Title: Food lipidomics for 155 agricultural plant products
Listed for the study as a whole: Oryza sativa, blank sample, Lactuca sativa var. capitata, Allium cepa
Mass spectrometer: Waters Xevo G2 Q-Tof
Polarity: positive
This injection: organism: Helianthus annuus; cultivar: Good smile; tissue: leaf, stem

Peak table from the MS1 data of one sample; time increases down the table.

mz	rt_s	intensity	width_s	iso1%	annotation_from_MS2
211.1719	161	2.2e3	8	-
175.1487	161	2.1e3	8	-
181.1253	161	1.9e3	8	-
481.3505	163	8.7e4	6	31
463.3401	163	1.7e4	6	-
498.3782	163	1.5e4	8	34	C28H52NO6+
986.6020	163	9.3e3	6	-
503.3306	163	3.0e3	9	-
199.0978	163	2.7e3	5	-
221.1553	163	2.0e3	11	-
181.0874	163	1.9e3	6	-
988.6097	163	1.9e3	6	-
1071.5570	163	1.6e3	8	-
179.0712	165	1.6e4	7	7
423.3458	165	9.8e3	5	-
496.3628	165	6.8e3	10	30
810.5273	166	3.5e3	10	35
804.5353	166	3.2e3	5	-
284.2950	167	2.2e4	5	20
762.4879	167	8.0e3	5	-
381.2991	170	6.3e3	6	-
1143.3290	171	1.5e4	5	189
228.1960	171	1.0e4	5	-
433.7940	171	4.0e3	13	73
1071.5587	171	2.4e3	5	162
432.7910	172	2.6e3	8	-
441.7933	172	2.6e3	7	65
848.5777	174	2.0e4	7	50
495.3676	175	3.1e4	6	31
806.5337	175	1.1e4	9	39
1066.2292	175	1.0e4	4	161
512.3943	175	6.3e3	9	-
824.5491	177	5.5e4	6	47
812.5402	177	4.3e3	9	-
794.5312	177	3.0e3	8	27
627.4588	177	2.0e3	8	-
773.5175	178	1.3e4	7	-
179.0720	178	1.1e4	7	-
611.4646	178	1.1e4	10	56
830.5083	178	1.8e3	7	-
796.5434	178	1.6e3	11	49
789.5106	180	4.8e3	7	54
600.4161	181	3.0e4	7	-
601.4226	182	5.9e4	9	40	C40H57O4+
395.3147	182	4.0e4	5	-
421.2773	182	2.3e3	7	-
789.6193	182	2.3e3	5	-
850.5926	183	2.8e4	8	50
434.8036	183	8.5e3	8	52
399.3461	183	6.5e3	6	-
442.8027	183	4.7e3	6	59
416.3749	183	4.4e3	4	-
336.3271	183	2.8e3	5	-
184.0762	183	1.7e3	16	-
808.5492	185	2.2e4	11	47
421.7779	185	4.0e3	13	44
413.7813	185	3.2e3	7	45
509.3820	187	9.4e4	6	37	C30H53O6+
391.2838	187	4.5e4	8	27
585.4281	187	3.8e4	8	40
526.4087	187	2.8e4	6	-
567.4186	187	2.2e4	6	-
491.3714	187	1.5e4	9	-
149.0243	187	1.5e4	8	-
584.4200	187	1.4e4	11	-
167.0353	187	7.1e3	8	-
279.1596	187	6.1e3	8	-
569.4308	187	1.9e3	10	-
815.5601	187	1.6e3	10	-
179.0708	189	1.6e4	8	14
524.3933	189	9.9e3	8	35
424.7900	189	3.1e3	10	29
147.0454	189	2.6e3	8	-
856.5228	193	2.1e5	5	52
784.5478	193	6.4e4	6	48
827.5986	193	1.8e4	10	32
339.2700	193	7.2e3	6	39
409.7778	193	6.5e3	8	43
431.3037	193	6.5e3	10	27
422.8040	193	6.1e3	9	54
855.4994	193	3.7e3	5	-
402.2820	193	2.7e3	6	-
829.5181	193	2.5e3	11	-
322.2695	193	2.1e3	9	-
713.5324	196	2.6e3	9	-
581.4586	196	2.6e3	7	-
592.4556	197	1.1e4	9	-
395.3662	197	1.1e4	7	27
832.5240	197	4.4e3	7	-
790.5564	197	3.6e3	11	-
738.5044	198	1.1e4	5	51
523.3986	198	1.1e4	5	-
772.5322	198	1.6e3	8	-
675.6736	200	8.8e4	4	-	C44H87N2O2+
425.8009	200	2.5e3	11	59
750.5021	200	2.2e3	7	46
338.3406	201	2.4e5	6	26
858.5371	202	9.5e4	6	52
755.5291	202	2.8e3	12	-
409.7782	202	2.4e3	6	-
798.5586	202	2.1e3	22	-
397.3816	204	4.6e4	5	33
594.4720	204	3.0e4	5	44
465.3562	204	1.1e4	5	-
482.3833	204	1.1e4	5	-
857.5192	204	4.6e3	7	-
613.4191	206	5.6e3	10	-
419.3166	206	1.8e3	7	-
551.4230	207	4.3e5	7	43
568.4259	207	6.0e4	7	-
569.4320	207	5.7e4	7	33
459.3622	207	7.4e3	7	-
586.4351	207	5.6e3	8	-
834.5374	209	2.1e5	7	-
724.4927	209	1.9e4	12	46
567.4184	209	1.3e4	13	-
740.5209	209	1.2e4	8	44
765.5269	209	5.7e3	8	-
537.4165	209	4.3e3	11	-
614.4856	212	1.9e4	12	-
776.5336	212	5.5e3	11	26
760.5100	214	1.0e5	7	45
571.4706	214	6.6e4	7	38
743.4833	214	5.5e4	7	-
833.5142	214	1.1e4	7	-
876.5614	214	3.1e3	7	-
778.5349	216	1.1e6	9	47	C44H76NO8P [M+H]+
1523.0264	216	4.4e4	9	87
930.6118	216	1.9e4	6	56
1526.0381	216	6.3e3	6	-
762.5247	218	1.3e5	11	48	PG 34:3, C40H73O10P [M+NH4]+
573.4854	218	9.5e4	8	40
746.5017	218	3.1e4	8	-
728.5191	218	1.0e4	8	-
848.5544	218	3.3e3	6	-
837.5527	220	3.3e4	15	-
726.5054	220	2.7e4	10	-
568.4256	220	1.7e4	8	-
766.5398	220	1.6e4	8	60
597.4875	220	5.4e3	18	44
790.5420	220	3.2e3	13	-
710.4853	220	2.5e3	10	-
957.6317	222	1.3e5	11	34
551.4232	222	8.0e4	8	43
852.5572	222	7.1e4	15	47	PI 34:2, C43H79O13P [M+NH4]+
835.5315	222	6.8e4	11	-
575.5020	222	6.0e4	11	37
754.5367	222	3.3e4	6	48
700.4851	222	3.0e3	11	-
792.5593	227	2.3e6	9	48
613.4811	227	2.8e5	13	-
1568.0900	227	1.9e5	11	-
795.5691	227	6.0e4	9	18
775.5328	227	2.7e4	9	55
335.2571	227	2.4e4	11	22
1555.0836	227	1.9e4	15	-
595.4706	227	1.6e4	11	54
1557.0765	227	9.9e3	17	-
759.5292	227	1.6e3	11	-
780.5514	229	6.2e5	11	47	C44H78NO8P [M+H]+
738.5084	229	1.1e5	9	48	PE 36:5, C41H72NO8P [M+H]+
764.5422	229	5.3e4	7	45
747.5148	229	2.9e4	9	48
783.5612	229	1.7e4	9	13
702.5075	229	1.0e4	9	35
1527.0625	229	9.4e3	9	-
743.5356	229	5.1e3	18	-
781.4392	229	1.8e3	13	-
932.6290	231	4.9e5	11	-
728.5224	231	9.6e3	11	53
730.5356	231	9.5e3	9	41
753.5505	231	9.0e3	6	-
838.5777	231	3.9e3	6	-
1501.0447	231	2.9e3	11	-
599.5039	231	2.5e3	17	46
1468.0388	231	1.6e3	8	-
958.6455	233	6.5e4	6	55
768.5595	233	3.9e4	6	48
429.3710	233	2.3e4	11	36
806.5695	233	1.1e4	10	49
445.3707	233	1.7e3	6	-
1513.1019	236	4.4e4	8	-
723.5154	236	1.1e4	6	-
1479.0598	236	9.1e3	8	91
1504.0652	236	2.7e3	6	-
815.6065	236	2.1e3	6	-
756.5517	238	1.3e6	9	45	PC 34:3, C42H78NO8P [M+H]+
794.5756	238	5.8e5	7	-
714.5051	238	1.4e5	7	45	PE 34:3, C39H72NO8P [M+H]+
796.5827	238	8.3e4	7	21
615.4973	238	8.1e4	7	-
759.5607	238	3.3e4	9	-
1538.1163	238	2.6e4	7	88
551.5025	238	2.1e4	6	41
1492.0541	238	1.4e4	8	-
1535.1047	238	7.6e3	7	-
337.2747	238	5.5e3	17	-
1506.0895	238	3.9e3	7	-
1494.0557	238	3.0e3	11	-
1562.1183	238	3.0e3	11	-
